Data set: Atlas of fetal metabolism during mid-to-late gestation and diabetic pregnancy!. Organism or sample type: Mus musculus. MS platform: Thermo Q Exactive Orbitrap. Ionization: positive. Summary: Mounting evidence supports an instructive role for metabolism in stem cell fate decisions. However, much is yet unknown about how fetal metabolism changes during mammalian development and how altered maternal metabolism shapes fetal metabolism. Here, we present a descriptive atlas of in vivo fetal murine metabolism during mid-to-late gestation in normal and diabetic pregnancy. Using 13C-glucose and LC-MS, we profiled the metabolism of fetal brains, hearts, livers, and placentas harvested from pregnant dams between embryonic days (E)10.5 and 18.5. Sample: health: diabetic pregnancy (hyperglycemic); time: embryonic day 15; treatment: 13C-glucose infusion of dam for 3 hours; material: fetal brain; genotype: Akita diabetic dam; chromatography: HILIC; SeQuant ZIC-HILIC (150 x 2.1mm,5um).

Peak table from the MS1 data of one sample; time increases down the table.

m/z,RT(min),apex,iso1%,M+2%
469.0187,13.89,9.8e3,-,-
366.9089,13.89,9.7e3,-,-
344.9269,13.89,8.7e3,-,-
320.9266,13.89,8.0e3,-,-
300.8423,13.89,7.3e3,-,-
325.8829,13.89,6.5e3,-,-
81.0173,13.89,4.9e3,-,-
354.2828,13.94,5.3e3,-,-
118.0497,13.94,5.2e3,-,-
153.0500,13.94,5.2e3,-,-
382.1980,13.94,5.0e3,-,-
104.0820,14.01,6.2e3,-,-
118.0903,14.01,5.4e3,-,-
212.0538,14.07,1.0e4,-,-
277.0935,14.07,7.4e3,-,-
255.2306,14.07,4.7e3,-,-
205.1175,14.07,4.6e3,-,-
394.1870,14.12,5.2e3,-,-
212.1145,14.18,2.2e4,-,-
212.0702,14.18,1.5e4,-,-
136.1115,14.18,4.6e3,-,-
337.8972,14.24,1.6e5,-,-
354.9236,14.24,1.0e5,-,-
342.8526,14.24,4.0e4,-,-
359.8790,14.24,3.6e4,-,-
364.8344,14.24,3.3e4,-,-
400.8935,14.24,2.1e4,-,-
386.8160,14.24,1.3e4,-,-
278.2100,14.24,4.9e3,-,-
104.0742,14.24,4.8e3,-,-
274.1746,14.24,4.7e3,-,-
405.8482,14.30,1.1e4,-,-
468.8561,14.30,7.1e3,-,-
416.8704,14.30,5.6e3,-,-
185.0760,14.30,4.8e3,-,-
212.0125,14.36,2.5e4,-,-
710.0750,14.36,6.9e3,-,-
220.1318,14.36,5.5e3,-,-
226.1788,14.36,5.4e3,-,-
213.1836,14.36,5.1e3,-,-
190.9566,14.36,4.7e3,-,-
245.1483,14.36,4.4e3,-,-
306.1796,14.42,4.3e3,-,-
212.0719,14.48,1.2e4,-,-
111.1167,14.48,4.9e3,-,-
244.9013,14.48,4.4e3,-,-
249.1949,14.48,4.1e3,-,-
212.0743,14.60,1.9e4,-,-
226.1065,14.60,5.1e3,-,-
106.9715,14.60,4.9e3,-,-
103.1230,14.66,7.2e3,-,-
193.0939,14.71,5.6e4,-,-
267.9751,14.71,5.8e3,-,-
279.0918,14.71,4.6e3,-,-
212.0098,14.77,1.6e4,-,-
185.0762,14.77,6.2e3,-,-
100.0393,14.77,5.2e3,-,-
272.2570,14.77,4.8e3,-,-
218.1095,14.77,4.6e3,-,-
234.0889,14.77,4.4e3,-,-
434.8899,14.83,2.2e4,-,-
417.8631,14.83,1.1e4,-,-
497.8851,14.83,1.0e4,-,-
136.1115,14.83,4.4e3,-,-
225.1950,14.83,4.1e3,-,-
445.1627,14.89,5.6e3,-,-
709.9317,14.89,4.9e3,-,-
253.1461,14.89,4.8e3,-,-
284.1952,14.89,4.4e3,-,-
206.1383,14.89,4.3e3,-,-
198.0065,14.95,5.4e3,-,-
304.9352,14.95,4.4e3,-,-
161.0914,14.95,4.3e3,-,-
156.9899,15.01,9.7e3,-,-
136.9456,15.01,6.5e3,-,-
287.2201,15.01,5.6e3,-,-
198.9424,15.01,5.2e3,-,-
143.0478,15.07,9.3e3,-,-
190.1431,15.07,6.7e3,-,-
143.0697,15.07,4.8e3,-,-
453.9007,15.07,4.7e3,-,-
394.1873,15.07,4.0e3,-,-
335.1557,15.12,6.4e3,-,-
314.0476,15.12,5.4e3,-,-
124.0433,15.12,5.0e3,-,-
216.1948,15.12,4.5e3,-,-
314.1775,15.12,3.9e3,-,-
209.0680,15.18,3.0e4,-,-
190.9565,15.18,4.9e3,-,-
212.1047,15.25,4.9e4,-,-
81.0173,15.25,5.4e3,-,-
244.0323,15.25,5.1e3,-,-
116.1068,15.25,4.7e3,-,-
388.3397,15.25,4.5e3,-,-
272.2571,15.25,4.5e3,-,-
275.9767,15.30,8.0e3,-,-
193.1426,15.30,4.8e3,-,-
171.9921,15.36,7.2e3,-,-
432.8847,15.36,7.1e3,-,-
91.0543,15.36,5.2e3,-,-
156.0020,15.36,4.5e3,-,-
130.0647,15.36,4.5e3,-,-
212.0625,15.42,5.6e4,-,-
203.0518,15.42,7.8e3,-,-
118.0903,15.42,5.2e3,-,-
312.9986,15.48,7.9e3,-,-
91.0539,15.48,5.5e3,-,-
419.9127,15.48,4.1e3,-,-
113.0595,15.48,4.0e3,-,-
239.9629,15.54,1.0e4,-,-
219.9881,15.54,6.9e3,-,-
279.0917,15.59,4.7e3,-,-
155.0695,15.59,4.5e3,-,-
353.2050,15.59,4.4e3,-,-
292.9065,15.59,4.1e3,-,-
290.0331,15.65,1.3e4,-,-
331.0004,15.65,6.7e3,-,-
100.0243,15.65,6.0e3,-,-
198.0066,15.65,4.9e3,-,-
212.1245,15.71,4.3e4,-,-
212.1106,15.71,1.4e4,-,-
142.0512,15.71,6.8e3,-,-
118.0496,15.71,5.4e3,-,-
304.9352,15.71,5.2e3,-,-
286.1996,15.77,4.6e3,-,-
212.0718,15.83,2.0e4,-,-
212.1144,15.83,1.6e4,-,-
291.0670,15.83,1.6e4,-,-
220.9184,15.83,5.5e3,-,-
156.1376,15.83,4.0e3,-,-
212.1754,15.89,2.7e4,-,-
197.0079,15.89,1.4e4,-,-
300.2003,15.89,5.2e3,-,-
220.1318,15.89,4.8e3,-,-
394.1870,15.89,4.8e3,-,-
212.1077,15.95,1.9e4,-,-
163.0745,15.95,7.0e3,-,-
255.2305,15.95,5.4e3,-,-
183.1372,15.95,5.4e3,-,-
181.1215,15.95,4.7e3,-,-
119.0852,15.95,4.3e3,-,-
141.0503,16.00,5.6e4,-,-
370.9800,16.00,1.2e4,-,-
373.9431,16.00,9.9e3,-,-
331.9425,16.00,6.3e3,-,-
536.1624,16.00,5.0e3,-,-
212.0596,16.07,6.1e4,8,-
212.1359,16.07,1.6e4,-,-
337.9389,16.07,9.0e3,-,-
171.0876,16.07,5.1e3,-,-
162.0446,16.07,5.1e3,-,-
118.0900,16.07,4.7e3,-,-
284.9865,16.07,4.4e3,-,-
110.0599,16.07,4.1e3,-,-
240.0468,16.13,6.3e3,-,-
377.9237,16.13,5.8e3,-,-
325.9588,16.18,7.4e3,-,-
240.1696,16.18,6.6e3,-,-
240.9968,16.18,6.2e3,-,-
251.9768,16.24,2.1e4,-,-
103.0866,16.24,5.1e3,-,-
198.0065,16.24,5.0e3,-,-
277.9560,16.30,1.0e4,-,-
257.9660,16.30,8.8e3,-,-
221.0730,16.30,5.0e3,-,-
88.0579,16.30,4.8e3,-,-
261.1196,16.36,3.6e4,-,-
212.1156,16.36,2.1e4,-,-
221.0160,16.36,1.3e4,-,-
216.0470,16.36,8.0e3,-,-
84.0810,16.36,5.4e3,-,-
538.8364,16.36,5.3e3,-,-
419.9128,16.36,5.1e3,-,-
204.1587,16.36,5.0e3,-,-
199.0135,16.36,5.0e3,-,-
153.0499,16.36,4.7e3,-,-
186.9111,16.36,4.7e3,-,-
199.9891,16.36,4.5e3,-,-
371.3135,16.36,4.4e3,-,-
375.9352,16.41,1.8e4,-,-
212.0728,16.41,1.6e4,-,-
280.9823,16.41,1.0e4,-,-
311.9431,16.41,6.9e3,-,-
251.0533,16.41,6.3e3,-,-
227.1991,16.41,5.7e3,-,-
81.0172,16.41,5.3e3,-,-
212.1294,16.47,5.0e4,-,-
212.0125,16.47,2.6e4,-,-
212.0773,16.47,1.4e4,-,-
269.0030,16.47,1.0e4,-,-
452.8784,16.47,7.8e3,-,-
545.9961,16.47,7.1e3,-,-
146.1169,16.47,6.5e3,-,-
454.8673,16.47,6.2e3,-,-
198.0159,16.47,4.9e3,-,-
143.0390,16.53,1.4e5,-,-
250.9929,16.53,2.6e4,-,-
247.9816,16.53,1.3e4,-,-
437.8966,16.53,6.9e3,-,-
223.9789,16.53,6.3e3,-,-
